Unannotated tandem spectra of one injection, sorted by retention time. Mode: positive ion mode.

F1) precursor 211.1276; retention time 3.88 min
154.0531,100
138.1060,98
211.1278,67
98.0337,60
70.0360,56
114.0674,37
86.0700,26
183.1309,21
155.1334,18
130.9793,14

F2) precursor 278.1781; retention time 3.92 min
191.0675,100
233.1177,78
218.0927,74
105.0447,65
205.0843,60
117.0454,47
179.0659,47
91.0271,46
155.0636,39
192.0741,35

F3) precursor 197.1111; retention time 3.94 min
154.0529,100
98.0337,42
197.1108,42
124.0894,36
70.0351,30
98.9489,29
169.1121,25
153.0443,20
112.0028,15
132.9353,15

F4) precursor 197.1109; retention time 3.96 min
154.0536,100
98.0334,48
70.0361,41
124.0880,25
169.1140,22
98.9500,22
197.1127,20
141.1176,16
72.0519,15
124.9945,14

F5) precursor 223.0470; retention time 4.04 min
208.9953,100
207.0150,57
190.9837,49
169.0147,13
209.9946,11
210.9921,9
196.9571,5
130.9779,5
208.0154,5
73.0178,5

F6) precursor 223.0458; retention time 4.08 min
208.9955,100
190.9833,70
207.0165,59
130.9781,23
151.0064,18
191.9853,14
148.9938,12
112.9649,11
98.9477,11
92.9941,10

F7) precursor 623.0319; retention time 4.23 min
540.0031,100
623.0309,80
477.9854,38
558.0149,35
475.9892,25
393.9633,24
455.9827,21
413.9706,16
415.9656,15
331.9452,14

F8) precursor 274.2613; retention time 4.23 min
274.2607,100
256.2487,19
106.0607,9
88.0507,8
191.0658,6
230.2337,6
102.0649,5
130.9783,3
233.1178,3
105.0453,3

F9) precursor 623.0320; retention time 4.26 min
540.0034,100
623.0316,83
477.9847,38
558.0148,32
475.9892,24
393.9636,24
455.9824,19
415.9660,15
413.9700,15
331.9445,14

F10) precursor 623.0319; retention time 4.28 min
540.0037,100
623.0319,77
477.9853,38
558.0154,34
393.9643,27
475.9893,26
455.9828,22
413.9702,17
415.9662,15
331.9444,15

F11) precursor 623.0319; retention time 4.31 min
540.0035,100
623.0312,78
477.9847,39
558.0150,33
475.9894,25
393.9639,24
455.9832,21
413.9714,17
331.9444,15
415.9662,15

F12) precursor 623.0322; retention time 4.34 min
540.0039,100
623.0323,79
477.9857,38
558.0153,31
475.9899,25
393.9641,23
455.9838,19
413.9710,15
331.9449,14
415.9664,14

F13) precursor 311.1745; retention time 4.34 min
209.1005,100
153.0345,25
191.0899,16
111.0198,16
237.0970,15
181.1042,7
309.1197,6
130.9795,5
181.0317,5
125.0364,5

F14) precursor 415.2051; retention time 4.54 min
119.0616,100
135.0581,16
120.0649,12
107.0603,11
91.0272,3

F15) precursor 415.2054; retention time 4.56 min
119.0616,100
135.0575,14
120.0652,13
107.0609,12
91.0274,6

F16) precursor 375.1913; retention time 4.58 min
358.1877,100
375.1908,90
343.1638,69
359.1916,23
211.0623,18
344.1676,18
319.1265,12
179.0342,9
302.1226,7
360.1875,6

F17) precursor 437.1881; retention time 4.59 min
437.1877,100
397.1732,29
398.1767,7
415.1818,6
110.0477,3
375.1909,3
416.1870,3
399.1679,2
148.9902,2
70.0350,2

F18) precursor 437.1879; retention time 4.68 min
437.1872,100
130.9774,10
110.0469,10
303.1071,8
148.9880,6
129.0772,5
70.0350,5
254.1368,4
319.0909,4
226.1469,4

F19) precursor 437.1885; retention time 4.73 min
437.1873,100
148.9942,13
129.0802,12
130.9779,9
303.1096,9
123.0563,9
110.0479,8
226.1342,6
251.0201,5
70.0352,5

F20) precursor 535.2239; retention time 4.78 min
461.1843,100
479.1980,37
462.1856,32
405.1553,22
423.1637,17
443.1725,15
463.1864,10
444.1777,8
130.9791,7
406.1656,6

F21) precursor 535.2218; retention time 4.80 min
461.1823,100
479.1942,32
462.1879,21
405.1549,15
423.1677,10
443.1793,10
463.1804,7
129.0796,7
226.1392,7
480.2023,6

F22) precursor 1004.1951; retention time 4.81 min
344.1483,100
345.1526,27
212.0872,20
327.1207,20
1004.1904,10
509.1636,8
247.0898,8
150.9852,7
644.2646,5
357.1466,5

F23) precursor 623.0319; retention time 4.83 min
540.0040,100
623.0313,82
477.9855,38
558.0150,33
393.9633,27
475.9893,25
455.9827,22
413.9709,16
331.9449,14
415.9661,13

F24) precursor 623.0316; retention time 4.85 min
540.0041,100
623.0320,81
477.9854,36
558.0145,34
475.9893,24
393.9633,22
455.9833,19
413.9711,15
415.9662,15
331.9448,14

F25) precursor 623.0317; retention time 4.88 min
540.0037,100
623.0311,82
477.9851,38
558.0154,33
393.9637,25
475.9898,24
455.9827,21
413.9711,15
415.9670,15
331.9450,13

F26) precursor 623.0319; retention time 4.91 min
540.0035,100
623.0315,79
477.9853,40
558.0144,32
393.9631,27
475.9890,23
455.9824,22
413.9709,17
415.9658,16
331.9444,14

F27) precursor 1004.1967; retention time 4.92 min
344.1476,100
212.0851,17
327.1214,17
345.1427,13
509.1728,10
530.2288,9
168.9993,8
150.9856,8
1004.1873,7
247.0913,7

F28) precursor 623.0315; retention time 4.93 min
540.0041,100
623.0318,83
477.9857,39
558.0148,36
393.9643,26
475.9888,23
455.9825,21
413.9709,16
415.9672,15
331.9448,13

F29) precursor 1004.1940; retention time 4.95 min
344.1480,100
327.1198,21
212.0853,17
1004.2048,9
345.1529,9
509.1695,7
609.2390,7
247.0878,6
644.2605,6
363.0993,6

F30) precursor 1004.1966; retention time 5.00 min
344.1473,100
327.1195,18
212.0845,16
345.1491,13
644.2685,10
299.0370,6
247.0859,6
362.0924,6
509.1701,6
167.0628,5

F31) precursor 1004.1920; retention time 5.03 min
344.1485,100
212.0855,17
327.1203,17
345.1483,11
1004.1967,11
299.0411,7
644.2596,6
371.1534,5
326.1430,5
608.2402,5

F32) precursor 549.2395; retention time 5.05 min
475.1999,100
476.2038,35
493.2101,29
457.1887,28
419.1746,25
437.1824,14
477.2048,14
494.2117,9
148.9911,8
401.1576,6

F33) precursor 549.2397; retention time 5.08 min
475.1986,100
476.2044,45
419.1733,38
493.2116,29
457.1915,27
437.1869,18
458.1939,17
494.2152,14
383.1446,9
477.1991,8

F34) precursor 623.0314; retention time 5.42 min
540.0038,100
623.0319,83
477.9849,41
558.0147,33
393.9640,27
475.9894,25
455.9819,21
413.9710,17
331.9439,16
415.9655,14

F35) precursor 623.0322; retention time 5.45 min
540.0042,100
623.0311,79
477.9856,38
558.0151,33
393.9643,23
475.9896,22
455.9820,21
413.9700,15
415.9662,14
331.9453,13

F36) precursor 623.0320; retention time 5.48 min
540.0037,100
623.0317,83
477.9856,41
558.0148,34
393.9641,27
475.9900,25
455.9816,22
415.9656,16
413.9702,16
331.9438,13

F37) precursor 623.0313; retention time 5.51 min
540.0040,100
623.0310,75
477.9853,37
558.0145,34
475.9893,25
393.9632,23
455.9828,20
413.9710,15
415.9656,14
331.9441,12

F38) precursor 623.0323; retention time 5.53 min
540.0038,100
623.0316,75
477.9853,38
558.0146,31
393.9638,25
475.9908,23
455.9826,21
413.9706,15
415.9662,15
331.9444,13

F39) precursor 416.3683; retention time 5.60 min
297.2682,100
283.2515,31
298.2705,25
284.2533,9
416.3684,9
299.2737,3

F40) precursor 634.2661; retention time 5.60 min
311.2831,100
510.2799,25
634.2642,25
204.0126,21
368.3419,18
312.2881,17
511.2835,14
142.9158,5
600.3236,3
369.3488,3

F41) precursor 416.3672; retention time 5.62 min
297.2676,100
283.2509,70
298.2692,18
284.2558,18
416.3668,11

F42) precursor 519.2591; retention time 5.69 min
519.2582,100
438.3510,32
363.1644,13
132.0795,7
307.0980,6
439.3574,6
251.0340,6
364.1665,4
517.3655,4
311.2859,4

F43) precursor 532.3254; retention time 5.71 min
311.2840,100
312.2881,25
532.3257,18
102.0655,10
363.1644,9
307.0985,7
408.3379,5

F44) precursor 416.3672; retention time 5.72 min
311.2838,100
132.0791,79
312.2876,20
416.3645,16
114.0675,9
150.0920,6
88.0497,5
297.2700,4
251.0336,4
70.0350,3

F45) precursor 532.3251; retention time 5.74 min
311.2850,100
363.1641,31
312.2876,25
532.3224,20
307.0985,19
102.0652,15
408.3340,7
364.1636,7
251.0293,5
419.2352,4

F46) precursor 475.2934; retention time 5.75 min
251.0329,100
307.0987,100
363.1633,76
308.1011,22
364.1671,18
252.0371,18
419.2295,3

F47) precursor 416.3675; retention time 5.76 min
311.2837,100
132.0793,91
312.2863,24
416.3669,20
114.0666,11
150.0900,5
133.0820,4
283.2541,4
251.0320,3

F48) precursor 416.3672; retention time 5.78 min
311.2841,100
132.0791,73
416.3660,26
312.2893,22
114.0668,10
150.0922,8
133.0834,8
251.0308,5
88.0480,5

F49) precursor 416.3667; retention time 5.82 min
311.2844,100
132.0789,93
312.2869,43
416.3657,9
251.0342,8
283.2511,6
133.0799,6

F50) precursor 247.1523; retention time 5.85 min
124.0627,100
148.0648,27
120.0581,21
154.0534,17
107.0344,9
165.0909,4

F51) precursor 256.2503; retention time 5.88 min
256.2497,100
102.0642,12
116.0847,9
88.0471,7
148.9933,6
158.1326,4
130.1004,4

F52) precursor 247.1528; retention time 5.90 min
124.0634,100
148.0660,20
165.0945,13
154.0528,11
120.0576,9
107.0345,6
125.0625,5

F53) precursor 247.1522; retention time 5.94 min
124.0635,100
148.0654,15
154.0540,13
120.0575,12
107.0347,10
98.0341,9
165.0919,7
125.0631,4
149.0654,4

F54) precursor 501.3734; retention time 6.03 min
501.3733,100
498.2830,11

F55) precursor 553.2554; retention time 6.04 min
553.2555,100
550.6241,58
551.6293,29
283.2527,13
419.1718,11
340.3116,11
102.0673,7
483.2339,7
551.3358,6
70.0357,5

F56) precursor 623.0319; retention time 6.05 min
540.0036,100
623.0314,83
477.9855,41
558.0153,32
393.9639,24
475.9897,23
455.9831,23
413.9708,16
415.9662,15
331.9441,12

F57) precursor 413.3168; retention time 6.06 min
311.2843,100
413.3157,24
312.2878,15
119.0612,6
313.2965,4

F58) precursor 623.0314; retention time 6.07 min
540.0037,100
623.0313,87
477.9853,40
558.0151,32
393.9640,27
475.9888,25
455.9818,22
413.9706,16
415.9657,16
331.9434,15

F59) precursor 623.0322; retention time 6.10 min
540.0039,100
623.0323,78
477.9846,41
558.0148,33
393.9638,25
475.9904,22
455.9827,19
413.9709,16
415.9667,13
331.9439,13

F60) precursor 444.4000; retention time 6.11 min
311.2838,100
312.2879,21
325.3004,13
444.3999,7
313.2913,5

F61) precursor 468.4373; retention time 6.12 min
368.3448,100
311.2826,73
468.4371,35
102.0648,21
369.3479,21
312.2863,15
328.3102,15
123.0940,7
184.1514,5

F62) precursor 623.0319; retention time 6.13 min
540.0035,100
623.0306,82
477.9848,36
558.0143,31
393.9640,23
475.9898,23
455.9814,21
415.9651,13
413.9708,13
331.9445,13

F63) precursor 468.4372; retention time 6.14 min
368.3434,100
311.2842,74
369.3505,26
468.4395,24
312.2882,20
102.0645,12
328.3086,7
313.2938,6
329.3108,6
85.0373,5

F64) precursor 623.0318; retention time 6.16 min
540.0037,100
623.0319,89
477.9862,37
558.0156,33
393.9639,26
475.9897,22
455.9834,21
415.9658,15
413.9713,14
331.9451,13

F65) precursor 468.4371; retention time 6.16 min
368.3441,100
311.2849,59
468.4337,36
369.3451,29
328.3129,14
102.0658,14
312.2869,13
370.3479,9
124.9961,5
449.2711,5

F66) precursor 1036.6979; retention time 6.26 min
685.4508,100
1036.6960,68
441.2672,49
352.2392,35
686.4558,31
483.3382,30
596.4267,26
328.1758,26
227.1603,25
465.3264,25

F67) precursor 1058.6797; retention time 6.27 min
1058.6813,100
707.4425,2

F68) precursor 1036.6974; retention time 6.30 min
685.4529,100
1036.6980,61
441.2657,55
686.4522,45
596.4282,28
483.3410,24
554.3478,22
923.6012,20
465.3298,18
352.2430,18

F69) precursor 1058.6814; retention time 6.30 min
1058.6791,100
1057.7511,3
1058.5568,2

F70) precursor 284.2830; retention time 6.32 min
284.2822,100
102.0656,11
88.0489,10
116.0838,9
83.0590,8
214.2039,6
130.1000,4

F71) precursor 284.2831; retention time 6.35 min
284.2818,100
88.0470,10
102.0666,10
116.0829,5
95.0598,5
97.0382,5
130.0996,5
81.0407,4

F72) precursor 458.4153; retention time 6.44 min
339.3160,100
340.3212,33
458.4150,11
345.1543,8
341.3253,5
401.2177,4
184.8709,4

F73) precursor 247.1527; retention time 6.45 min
124.0637,100
148.0653,18
120.0560,10
125.0657,7
165.0933,7
107.0360,6
83.0323,4
66.0045,3

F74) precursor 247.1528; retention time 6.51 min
124.0635,100
148.0659,25
165.0923,10
107.0346,8
120.0567,7
83.0323,5
125.0667,4
98.0315,3

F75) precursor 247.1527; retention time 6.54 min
124.0633,100
148.0649,32
120.0569,13
125.0671,11
165.0910,8
107.0352,6
154.0539,6
189.0950,4

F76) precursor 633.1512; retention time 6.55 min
633.1478,100
357.0552,6
631.4784,3
301.0504,2
631.4344,2
184.8715,2

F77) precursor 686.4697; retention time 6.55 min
163.9884,100
120.9428,71
523.4667,68
545.4507,38
524.4706,34
643.4352,33
194.9842,28
419.2102,19
546.4597,13
495.4536,12

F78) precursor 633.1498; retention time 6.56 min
633.1485,100
356.0615,4
284.9977,4
357.0661,4
631.4915,4
123.0199,3
301.0465,3
355.0580,3
225.0482,3
226.0293,2

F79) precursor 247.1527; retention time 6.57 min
124.0633,100
148.0657,27
120.0574,12
107.0357,9
165.0928,8
125.0668,7
154.0492,5
189.1014,4
98.0342,3

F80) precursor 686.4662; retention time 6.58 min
163.9885,100
523.4688,78
545.4575,67
120.9427,50
194.9849,35
524.4752,29
312.2867,26
546.4517,22
495.4405,20
109.0747,17

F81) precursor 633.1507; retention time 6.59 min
633.1491,100
357.0605,14
631.5027,5
225.0405,4
329.2360,4
284.9945,4
300.0505,4
631.4202,4
223.0471,4
356.0598,4

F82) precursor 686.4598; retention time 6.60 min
163.9868,100
523.4704,100
643.4293,72
545.4539,61
194.9839,40
546.4552,39
120.9419,34
524.4782,31
311.2878,21
184.8723,15

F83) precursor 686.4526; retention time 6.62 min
686.4473,100
163.9877,18
545.4523,8
194.9841,8
643.4248,8
523.4710,7
120.9417,7
546.4554,5
311.2807,4
644.4344,4

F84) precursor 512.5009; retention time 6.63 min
256.2502,100
283.2509,79
512.4982,41
257.2539,23
284.2526,21
311.2838,12
228.2188,11
274.2653,7
193.0647,7
123.0156,6

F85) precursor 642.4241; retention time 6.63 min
642.4233,100
283.2482,6
177.0911,2
188.0851,2
639.3016,2
195.0796,2
640.3860,2

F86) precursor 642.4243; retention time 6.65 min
642.4241,100
311.2856,5
639.4079,4
184.8699,3
640.5844,3
283.2505,3
295.1429,3
237.0951,3
226.9319,2
639.3209,2

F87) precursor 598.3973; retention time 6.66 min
598.3972,100
596.5960,3
312.3186,2
184.8705,2
311.2844,2
251.0780,1
596.3237,1
237.0935,1
313.3191,1
595.5980,1

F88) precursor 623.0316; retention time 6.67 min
540.0037,100
623.0319,79
477.9852,40
558.0147,35
393.9639,26
475.9900,26
455.9831,22
620.4110,20
413.9713,16
415.9669,15

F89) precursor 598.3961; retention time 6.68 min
598.3961,100
596.5985,7
166.0694,2
595.5881,2
340.3493,2
311.3014,2
312.3167,2
595.3525,1
377.2036,1

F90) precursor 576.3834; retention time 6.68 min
576.3822,100
573.4471,2
574.4396,2
573.3128,1
519.2524,1
184.8690,1
573.4194,1
293.1244,1
166.0695,1
64.9470,1

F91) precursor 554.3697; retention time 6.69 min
554.3700,100
551.6312,19
550.6295,4
552.6286,4
214.9496,1
209.0682,1
551.3900,1
90.9514,1
551.4294,1
552.5109,1

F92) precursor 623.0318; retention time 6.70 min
540.0040,100
623.0308,81
477.9856,40
558.0154,33
393.9633,26
475.9902,25
455.9830,21
620.4106,19
413.9717,16
415.9677,14

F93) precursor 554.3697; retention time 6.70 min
554.3697,100
551.6308,21
552.6326,4
166.0702,1
229.1389,1
550.6359,1
144.0552,1
413.2691,1
133.0651,1
89.0328,1

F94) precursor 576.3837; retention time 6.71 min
576.3829,100
574.4479,2
573.4756,2
573.4442,2
123.0189,1
181.0599,1
573.3231,1
574.3114,1
184.8680,1
510.8456,1

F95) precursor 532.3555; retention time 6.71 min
532.3563,100
495.2950,10
529.4187,3
361.1886,2
496.2981,2
184.8705,2
377.1834,2
433.2391,2
530.4233,1
393.2903,1

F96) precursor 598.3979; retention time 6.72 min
598.3963,100
596.6000,3
340.3459,3
312.3133,3
184.8692,2
595.5923,2
311.2859,2
267.1051,2
123.0185,2
283.2552,2

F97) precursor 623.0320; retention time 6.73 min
540.0038,100
623.0310,78
477.9851,36
558.0150,36
393.9636,25
475.9897,21
455.9831,19
331.9449,15
415.9661,13
413.9712,12

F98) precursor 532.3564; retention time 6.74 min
532.3556,100
495.2950,24
361.1826,7
529.4186,6
496.2987,3
417.2541,3
473.3120,2
530.4242,2
197.0599,2
419.1891,2

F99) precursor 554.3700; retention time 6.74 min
554.3685,100
551.6263,27
552.6370,8
550.6266,3
551.3697,2
551.2733,2
495.2891,2
253.0878,1
251.0778,1
421.2263,1

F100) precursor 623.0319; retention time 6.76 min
540.0038,100
623.0313,85
477.9854,37
558.0146,31
393.9644,23
475.9898,22
455.9814,18
413.9703,16
415.9673,13
331.9434,10

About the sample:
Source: Staphylococcus sp.
Acquired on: impact HD
Study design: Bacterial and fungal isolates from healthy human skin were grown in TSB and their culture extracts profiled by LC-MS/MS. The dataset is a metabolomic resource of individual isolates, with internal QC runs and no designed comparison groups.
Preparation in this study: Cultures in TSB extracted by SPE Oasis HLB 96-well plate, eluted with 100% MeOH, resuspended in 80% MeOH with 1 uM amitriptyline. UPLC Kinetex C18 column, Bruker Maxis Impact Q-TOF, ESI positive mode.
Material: culture extract of skin isolate
Extract: SPE HLB, 100% MeOH elution
Medium: TSB
Setting: human skin isolate
Dataset: Human Skin Microbiome Isolates
Keywords: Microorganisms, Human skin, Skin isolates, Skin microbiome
